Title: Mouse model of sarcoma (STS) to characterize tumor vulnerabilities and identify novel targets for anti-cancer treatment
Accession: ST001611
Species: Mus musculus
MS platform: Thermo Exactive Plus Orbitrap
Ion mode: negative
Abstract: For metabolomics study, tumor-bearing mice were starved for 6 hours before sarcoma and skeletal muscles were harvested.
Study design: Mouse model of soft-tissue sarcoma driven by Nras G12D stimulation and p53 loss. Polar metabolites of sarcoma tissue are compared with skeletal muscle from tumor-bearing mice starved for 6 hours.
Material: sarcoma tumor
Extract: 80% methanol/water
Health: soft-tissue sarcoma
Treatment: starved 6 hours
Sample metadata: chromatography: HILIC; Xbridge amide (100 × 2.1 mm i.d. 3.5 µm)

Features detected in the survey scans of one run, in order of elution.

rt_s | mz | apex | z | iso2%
561 | 594.990 | 9.6e4 | - | -
561 | 504.996 | 9.1e4 | - | -
561 | 657.500 | 9.0e4 | - | -
561 | 565.970 | 8.8e4 | - | -
561 | 628.480 | 8.4e4 | - | -
561 | 575.496 | 7.2e4 | - | -
561 | 873.990 | 6.3e4 | - | -
561 | 729.979 | 5.6e4 | - | -
561 | 700.957 | 5.1e4 | - | -
561 | 897.508 | 4.7e4 | - | -
561 | 185.043 | 4.3e4 | - | -
562 | 778.997 | 3.7e5 | 1 | 18
562 | 387.006 | 3.1e5 | - | -
562 | 627.979 | 3.0e5 | - | -
562 | 551.012 | 2.4e5 | - | -
562 | 586.975 | 2.0e5 | 2 | -
562 | 709.982 | 2.0e5 | 2 | -
562 | 668.979 | 1.9e5 | - | -
562 | 701.027 | 1.9e5 | - | -
562 | 387.053 | 1.8e5 | - | -
562 | 861.001 | 1.7e5 | 1 | 39
562 | 545.972 | 1.6e5 | - | -
562 | 594.962 | 1.6e5 | - | -
562 | 633.017 | 1.4e5 | - | -
562 | 787.992 | 1.0e5 | - | -
562 | 642.983 | 9.8e4 | 1 | -
562 | 495.007 | 9.3e4 | - | -
562 | 718.470 | 8.2e4 | - | -
562 | 690.999 | 8.2e4 | - | -
562 | 305.047 | 8.1e4 | - | -
562 | 696.965 | 7.9e4 | - | -
562 | 698.504 | 7.9e4 | - | -
562 | 806.991 | 7.8e4 | - | -
562 | 616.500 | 7.4e4 | - | -
562 | 736.927 | 7.3e4 | - | -
562 | 576.953 | 7.1e4 | - | -
562 | 717.002 | 6.9e4 | - | -
562 | 673.030 | 6.7e4 | - | -
562 | 422.994 | 6.5e4 | - | -
562 | 573.957 | 5.8e4 | - | -
562 | 783.031 | 5.6e4 | - | -
562 | 708.945 | 5.3e4 | - | -
562 | 661.974 | 5.3e4 | - | -
562 | 319.039 | 5.2e4 | - | -
562 | 587.000 | 4.5e4 | - | -
563 | 446.964 | 2.9e5 | - | -
563 | 469.010 | 2.0e5 | - | -
563 | 141.073 | 1.9e5 | - | -
563 | 413.004 | 1.9e5 | - | -
563 | 478.975 | 1.8e5 | - | -
563 | 802.958 | 1.7e5 | 1 | -
563 | 638.950 | 1.7e5 | - | -
563 | 720.954 | 1.7e5 | - | -
563 | 632.956 | 1.5e5 | - | -
563 | 369.981 | 9.8e4 | - | -
563 | 606.971 | 9.7e4 | - | -
563 | 796.967 | 8.3e4 | - | -
563 | 545.014 | 7.3e4 | - | -
563 | 636.992 | 7.0e4 | - | -
563 | 811.951 | 6.7e4 | - | -
563 | 688.978 | 6.6e4 | - | -
563 | 469.057 | 5.6e4 | - | -
563 | 659.954 | 4.9e4 | - | -
563 | 408.004 | 4.4e4 | - | -
564 | 598.956 | 3.9e5 | - | -
564 | 331.000 | 3.3e5 | 1 | -
564 | 305.001 | 2.6e5 | - | -
564 | 396.972 | 2.1e5 | - | -
564 | 365.032 | 1.8e5 | - | -
564 | 140.963 | 1.6e5 | - | -
564 | 560.979 | 1.6e5 | - | -
564 | 639.958 | 1.3e5 | - | -
564 | 386.944 | 1.0e5 | - | -
564 | 518.967 | 8.6e4 | - | -
564 | 362.972 | 3.9e4 | - | -
566 | 260.976 | 2.3e5 | - | -
566 | 287.977 | 8.2e4 | - | -
566 | 421.002 | 8.2e4 | - | -
566 | 436.965 | 7.1e4 | - | -
566 | 141.054 | 5.1e4 | - | -
566 | 744.914 | 4.3e4 | - | -
566 | 116.973 | 3.7e4 | - | -
566 | 367.030 | 3.5e4 | - | -
566 | 842.894 | 2.9e4 | - | -
567 | 236.065 | 1.9e5 | - | -
567 | 248.997 | 1.2e5 | - | -
567 | 288.970 | 1.1e5 | - | -
567 | 340.990 | 9.9e4 | - | -
567 | 171.028 | 8.4e4 | - | -
567 | 321.118 | 7.8e4 | - | -
567 | 166.994 | 7.0e4 | - | -
567 | 328.963 | 6.2e4 | - | -
567 | 540.912 | 5.6e4 | - | -
567 | 662.910 | 4.3e4 | - | -
567 | 508.940 | 4.2e4 | - | -
567 | 279.990 | 3.2e4 | - | -
567 | 584.940 | 3.1e4 | - | -
567 | 517.955 | 2.8e4 | - | -
567 | 113.993 | 2.7e4 | - | -
567 | 712.909 | 2.6e4 | - | -
567 | 320.976 | 2.6e4 | - | -
568 | 119.017 | 2.9e5 | - | -
568 | 283.029 | 2.8e5 | 1 | 13
568 | 299.007 | 2.7e5 | 1 | -
568 | 232.966 | 1.8e5 | - | -
568 | 314.969 | 1.8e5 | - | -
568 | 370.973 | 1.1e5 | - | -
568 | 225.099 | 1.1e5 | - | -
568 | 474.941 | 9.2e4 | - | -
568 | 258.047 | 7.8e4 | - | -
568 | 572.919 | 6.8e4 | - | -
568 | 354.962 | 6.7e4 | - | -
568 | 405.025 | 6.4e4 | - | -
568 | 201.021 | 5.4e4 | - | -
568 | 183.014 | 5.2e4 | - | -
568 | 630.905 | 3.7e4 | - | -
568 | 283.961 | 3.5e4 | - | -
568 | 366.034 | 3.0e4 | - | -
568 | 467.958 | 2.8e4 | - | -
568 | 265.075 | 2.7e4 | - | -
568 | 728.883 | 2.4e4 | - | -
568 | 568.980 | 2.4e4 | - | -
569 | 352.946 | 4.0e5 | 1 | -
569 | 338.999 | 1.0e5 | - | -
569 | 369.022 | 7.3e4 | - | -
569 | 484.921 | 3.6e4 | - | -
569 | 420.934 | 3.1e4 | - | -
569 | 304.018 | 2.6e4 | - | -
570 | 450.923 | 1.1e5 | - | -
570 | 258.987 | 1.0e5 | - | -
570 | 392.938 | 1.0e5 | - | -
570 | 272.958 | 7.3e4 | - | -
570 | 304.940 | 6.9e4 | - | -
570 | 280.969 | 6.6e4 | - | -
570 | 490.915 | 4.6e4 | - | -
570 | 306.990 | 2.8e4 | - | -
570 | 243.997 | 2.4e4 | - | -
570 | 444.963 | 2.3e4 | - | -
570 | 452.938 | 2.1e4 | - | -
570 | 264.960 | 1.7e4 | - | -
571 | 302.948 | 3.0e5 | 1 | -
571 | 200.955 | 2.2e5 | - | -
571 | 310.935 | 1.6e5 | - | -
571 | 368.920 | 1.4e5 | - | -
571 | 164.978 | 9.8e4 | - | -
571 | 323.021 | 7.3e4 | - | -
571 | 196.994 | 6.5e4 | - | -
571 | 330.943 | 5.2e4 | - | -
571 | 246.960 | 4.1e4 | - | -
571 | 400.925 | 3.7e4 | - | -
571 | 474.884 | 2.8e4 | - | -
571 | 294.961 | 2.8e4 | - | -
571 | 296.943 | 2.7e4 | - | -
571 | 155.002 | 2.4e4 | - | -
571 | 238.958 | 2.3e4 | - | -
571 | 410.906 | 2.3e4 | - | -
571 | 548.899 | 2.2e4 | - | -
571 | 402.918 | 2.2e4 | - | -
571 | 338.930 | 2.1e4 | - | -
571 | 325.018 | 1.7e4 | - | -
571 | 388.994 | 1.7e4 | - | -
573 | 172.958 | 3.4e5 | - | -
573 | 182.989 | 1.8e5 | - | -
573 | 162.960 | 1.6e5 | - | -
573 | 154.947 | 1.5e5 | - | -
573 | 198.966 | 1.3e5 | - | -
573 | 202.120 | 7.6e4 | - | -
573 | 240.947 | 7.4e4 | - | -
573 | 322.968 | 6.5e4 | - | -
573 | 408.912 | 5.6e4 | - | -
573 | 376.907 | 5.6e4 | - | -
573 | 174.954 | 5.6e4 | - | -
573 | 248.940 | 5.5e4 | - | -
573 | 190.955 | 5.5e4 | - | -
573 | 318.922 | 5.5e4 | - | -
573 | 263.959 | 5.3e4 | - | -
573 | 216.929 | 5.3e4 | - | -
573 | 180.952 | 4.6e4 | - | -
573 | 173.957 | 4.1e4 | - | -
573 | 224.916 | 4.0e4 | - | -
573 | 156.955 | 3.7e4 | - | -
573 | 404.971 | 3.6e4 | - | -
573 | 178.980 | 3.5e4 | - | -
573 | 334.897 | 3.4e4 | - | -
573 | 142.975 | 2.9e4 | - | -
573 | 392.881 | 2.8e4 | - | -
573 | 384.894 | 2.8e4 | - | -
573 | 246.063 | 2.6e4 | - | -
573 | 288.932 | 2.4e4 | - | -
573 | 344.936 | 2.2e4 | - | -
573 | 112.986 | 2.2e4 | - | -
573 | 164.956 | 2.2e4 | - | -
573 | 306.919 | 2.1e4 | - | -
573 | 160.962 | 2.1e4 | - | -
573 | 370.935 | 1.9e4 | - | -
573 | 281.108 | 1.9e4 | - | -
573 | 138.999 | 1.8e4 | - | -
573 | 195.089 | 1.8e4 | - | -
573 | 137.036 | 1.8e4 | - | -
573 | 498.902 | 1.7e4 | - | -
573 | 362.960 | 1.6e4 | - | -
573 | 264.979 | 1.6e4 | - | -
573 | 362.931 | 1.5e4 | - | -
573 | 396.984 | 1.3e4 | - | -
573 | 135.030 | 1.2e4 | - | -
574 | 220.945 | 3.5e5 | - | -
574 | 188.939 | 3.5e5 | - | -
574 | 228.932 | 2.2e5 | - | -
574 | 286.917 | 1.7e5 | - | -
574 | 256.996 | 1.2e5 | 1 | -
574 | 278.929 | 1.0e5 | - | -
574 | 206.950 | 9.0e4 | - | -
574 | 176.044 | 8.2e4 | - | -
574 | 241.018 | 7.7e4 | 1 | 20
574 | 294.904 | 7.2e4 | - | -
574 | 326.909 | 6.6e4 | - | -
574 | 350.871 | 3.0e4 | - | -
574 | 175.025 | 2.7e4 | - | -
574 | 216.976 | 2.6e4 | - | -
574 | 256.921 | 2.6e4 | - | -
574 | 256.927 | 2.4e4 | - | -
574 | 222.943 | 2.3e4 | - | -
574 | 230.126 | 2.0e4 | - | -
574 | 400.868 | 1.9e4 | - | -
574 | 118.952 | 1.8e4 | - | -
574 | 312.915 | 1.8e4 | - | -
574 | 342.883 | 1.7e4 | - | -
574 | 448.004 | 1.5e4 | - | -
574 | 338.942 | 1.5e4 | - | -
574 | 224.999 | 1.5e4 | - | -
574 | 276.950 | 1.4e4 | - | -
574 | 360.972 | 1.4e4 | - | -
574 | 272.901 | 1.3e4 | - | -
574 | 314.980 | 1.3e4 | - | -
574 | 288.915 | 1.1e4 | - | -
574 | 346.929 | 1.0e4 | - | -
574 | 130.993 | 9.8e3 | - | -
575 | 122.968 | 6.9e4 | - | -
575 | 240.964 | 6.3e4 | - | -
575 | 302.891 | 3.8e4 | - | -
575 | 345.215 | 2.9e4 | - | -
575 | 158.944 | 2.6e4 | - | -
575 | 280.957 | 2.6e4 | - | -
575 | 100.986 | 2.2e4 | - | -
575 | 416.899 | 1.9e4 | - | -
575 | 408.855 | 1.7e4 | - | -
575 | 354.973 | 1.5e4 | - | -
577 | 204.913 | 2.6e5 | - | -
577 | 244.906 | 1.1e5 | - | -
577 | 310.878 | 5.3e4 | - | -
577 | 144.975 | 4.1e4 | - | -
577 | 199.008 | 2.2e4 | - | -
577 | 159.010 | 2.0e4 | - | -
577 | 126.003 | 1.4e4 | - | -
578 | 134.973 | 9.4e4 | - | -
578 | 214.940 | 5.8e4 | - | -
578 | 125.043 | 2.7e4 | - | -
578 | 171.007 | 2.2e4 | - | -
578 | 416.842 | 2.2e4 | - | -
578 | 179.056 | 1.7e4 | - | -
578 | 178.934 | 1.7e4 | - | -
578 | 232.950 | 1.2e4 | - | -
578 | 456.835 | 9.2e3 | - | -
579 | 239.115 | 1.7e5 | - | -
579 | 140.012 | 1.2e5 | - | -
579 | 114.980 | 6.1e4 | - | -
579 | 138.942 | 4.6e4 | - | -
579 | 236.919 | 3.8e4 | - | -
579 | 158.970 | 3.2e4 | - | -
579 | 346.056 | 3.0e4 | - | -
579 | 172.929 | 2.5e4 | - | -
579 | 196.929 | 1.3e4 | - | -
579 | 188.966 | 1.0e4 | - | -
581 | 124.007 | 2.8e5 | 1 | -
581 | 347.041 | 2.3e5 | 1 | -
581 | 110.072 | 2.1e5 | 1 | -
581 | 259.023 | 2.0e5 | 1 | -
581 | 220.887 | 9.3e4 | - | -
581 | 426.023 | 6.9e4 | - | -
581 | 174.947 | 4.9e4 | - | -
581 | 116.960 | 4.3e4 | - | -
581 | 260.880 | 3.9e4 | - | -
581 | 145.062 | 3.5e4 | - | -
581 | 198.963 | 3.1e4 | - | -
581 | 114.056 | 2.8e4 | - | -
581 | 194.947 | 2.8e4 | - | -
581 | 168.078 | 2.6e4 | - | -
581 | 240.890 | 2.2e4 | - | -
581 | 168.043 | 2.0e4 | - | -
581 | 192.018 | 1.9e4 | - | -
581 | 432.816 | 1.8e4 | - | -
581 | 146.046 | 1.8e4 | - | -
581 | 366.845 | 1.8e4 | - | -
581 | 222.885 | 1.3e4 | - | -
581 | 305.069 | 1.3e4 | - | -
581 | 384.996 | 1.2e4 | - | -
581 | 296.931 | 1.2e4 | - | -
581 | 342.826 | 1.0e4 | - | -
581 | 114.926 | 1.0e4 | - | -
581 | 174.918 | 1.0e4 | - | -
582 | 191.020 | 5.1e4 | - | -
582 | 192.958 | 5.1e4 | - | -
582 | 160.950 | 5.0e4 | - | -
582 | 625.189 | 4.8e4 | 1 | -
582 | 150.947 | 2.9e4 | - | -
582 | 114.936 | 2.8e4 | - | -
582 | 326.852 | 2.7e4 | - | -
582 | 256.938 | 2.2e4 | - | -
582 | 306.077 | 2.0e4 | - | -
582 | 134.926 | 1.6e4 | - | -
582 | 158.995 | 1.3e4 | - | -
582 | 255.075 | 1.2e4 | - | -
582 | 236.861 | 1.1e4 | - | -
585 | 113.025 | 4.0e4 | - | -
587 | 176.936 | 1.7e4 | - | -
587 | 214.928 | 1.3e4 | - | -
588 | 356.104 | 3.5e4 | 1 | -
590 | 241.060 | 2.4e4 | - | -
590 | 184.986 | 2.2e4 | - | -
590 | 323.029 | 1.3e4 | - | -
590 | 148.044 | 1.0e4 | - | -
591 | 338.989 | 3.8e4 | - | -
591 | 296.083 | 2.6e4 | - | -
591 | 242.080 | 1.9e4 | - | -
591 | 130.062 | 1.7e4 | - | -
591 | 194.937 | 1.6e4 | - | -
591 | 201.016 | 1.1e4 | - | -
593 | 254.959 | 1.5e4 | - | -
599 | 535.647 | 1.0e4 | - | -
602 | 168.949 | 1.2e4 | - | -
604 | 242.151 | 1.0e4 | - | -
607 | 211.084 | 1.3e4 | - | -
608 | 210.959 | 1.6e4 | - | -
613 | 285.123 | 1.8e4 | - | -
613 | 214.049 | 1.5e4 | - | -
613 | 196.038 | 1.0e4 | - | -
615 | 359.160 | 5.3e4 | 1 | -
615 | 114.936 | 2.4e4 | - | -
615 | 361.139 | 1.2e4 | - | -
624 | 252.970 | 2.3e4 | - | -
624 | 141.012 | 1.8e4 | - | -
624 | 216.992 | 1.3e4 | - | -
624 | 201.016 | 1.2e4 | - | -
625 | 230.151 | 3.0e5 | 1 | -
625 | 304.188 | 2.6e5 | 1 | -
625 | 132.982 | 1.2e5 | 1 | -
625 | 201.136 | 7.7e4 | 1 | 4
625 | 244.167 | 5.6e4 | 1 | -
625 | 306.167 | 2.3e4 | - | -
625 | 201.088 | 1.8e4 | - | -
625 | 290.173 | 1.1e4 | - | -
625 | 214.120 | 1.1e4 | - | -
627 | 296.162 | 2.6e4 | - | -
627 | 339.205 | 1.0e4 | - | -
628 | 415.257 | 1.1e5 | 1 | -
628 | 341.220 | 1.7e4 | - | -
628 | 417.236 | 1.6e4 | - | -
628 | 355.236 | 1.0e4 | - | -
630 | 216.136 | 1.2e5 | 1 | -
631 | 189.125 | 1.1e5 | 1 | -
631 | 202.120 | 3.2e4 | - | -
632 | 253.131 | 1.1e4 | - | -
634 | 159.114 | 1.5e5 | 1 | -
634 | 145.091 | 3.0e4 | - | -
635 | 265.057 | 2.2e4 | - | -
635 | 181.059 | 1.8e4 | - | -
637 | 143.083 | 3.4e4 | - | -
637 | 243.076 | 2.8e4 | - | -
637 | 213.086 | 2.4e4 | - | -
637 | 299.171 | 1.6e4 | - | -
637 | 267.094 | 1.5e4 | - | -
637 | 244.142 | 1.1e4 | - | -
637 | 291.055 | 1.0e4 | - | -
638 | 227.101 | 2.0e5 | 1 | -
638 | 313.186 | 1.2e5 | 1 | -
638 | 185.091 | 7.6e4 | 1 | -
638 | 247.167 | 5.2e4 | 1 | -
638 | 229.081 | 4.2e4 | - | -
638 | 161.093 | 2.6e4 | - | -
638 | 199.070 | 2.2e4 | - | -
638 | 327.182 | 1.6e4 | - | -
638 | 261.077 | 1.6e4 | - | -
638 | 117.019 | 1.5e4 | - | -
638 | 128.072 | 1.5e4 | - | -
638 | 329.160 | 1.3e4 | - | -
638 | 141.067 | 1.1e4 | - | -
638 | 245.055 | 9.5e3 | - | -
640 | 133.014 | 3.6e5 | - | -
640 | 115.004 | 4.5e4 | - | -
640 | 173.129 | 3.2e4 | - | -
640 | 287.110 | 2.7e4 | 1 | 16
640 | 319.064 | 2.6e4 | - | -
640 | 203.057 | 2.4e4 | - | -
640 | 219.067 | 1.6e4 | - | -
640 | 245.099 | 1.4e4 | - | -
640 | 309.171 | 1.2e4 | - | -
640 | 203.089 | 9.5e3 | - | -
641 | 166.984 | 2.3e5 | 1 | -
641 | 230.076 | 6.9e4 | 1 | -
641 | 195.051 | 4.3e4 | - | -
